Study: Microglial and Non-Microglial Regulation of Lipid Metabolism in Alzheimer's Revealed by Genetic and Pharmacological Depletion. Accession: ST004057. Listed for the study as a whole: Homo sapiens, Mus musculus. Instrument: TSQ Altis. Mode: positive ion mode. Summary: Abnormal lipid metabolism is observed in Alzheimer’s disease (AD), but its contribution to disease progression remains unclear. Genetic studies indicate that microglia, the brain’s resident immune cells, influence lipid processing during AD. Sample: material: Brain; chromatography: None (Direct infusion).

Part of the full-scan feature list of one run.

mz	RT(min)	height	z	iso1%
595.4	0.95	9.5e5	1	51
730.2	0.95	5.5e5	-	-
749.2	0.95	5.5e5	-	-
524.5	0.95	4.2e5	-	-
895.6	0.95	4.1e5	-	-
967.0	0.95	3.9e5	1	80
850.2	0.95	3.8e5	-	-
780.5	0.96	2.2e6	-	-
779.6	0.96	1.8e6	-	-
589.2	0.96	5.8e5	-	-
779.0	0.96	4.7e5	-	-
744.7	0.96	4.5e5	-	-
748.7	0.96	4.2e5	-	-
704.9	0.96	4.0e5	-	-
548.9	0.96	4.0e5	-	-
555.2	0.96	4.0e5	-	-
886.7	0.96	3.9e5	-	-
533.0	0.96	3.9e5	-	-
921.1	0.96	3.8e5	-	-
573.1	0.97	1.6e6	1	51
772.5	0.97	1.4e6	1	72
572.2	0.97	1.2e6	-	-
571.2	0.97	8.0e5	-	-
576.4	0.97	7.0e5	-	-
756.8	0.97	5.6e5	-	-
617.7	0.97	5.2e5	-	-
577.2	0.97	4.5e5	-	-
877.3	0.97	4.3e5	-	-
553.3	0.97	4.2e5	-	-
658.3	0.97	4.1e5	-	-
614.9	0.97	4.0e5	-	-
923.4	0.97	4.0e5	-	-
591.9	0.97	3.9e5	-	-
891.6	0.98	6.4e5	-	-
890.5	0.98	6.0e5	-	-
562.5	0.98	5.8e5	-	-
593.5	0.98	5.7e5	-	-
599.2	0.98	5.2e5	-	-
744.2	0.98	4.7e5	-	-
551.0	0.98	4.3e5	-	-
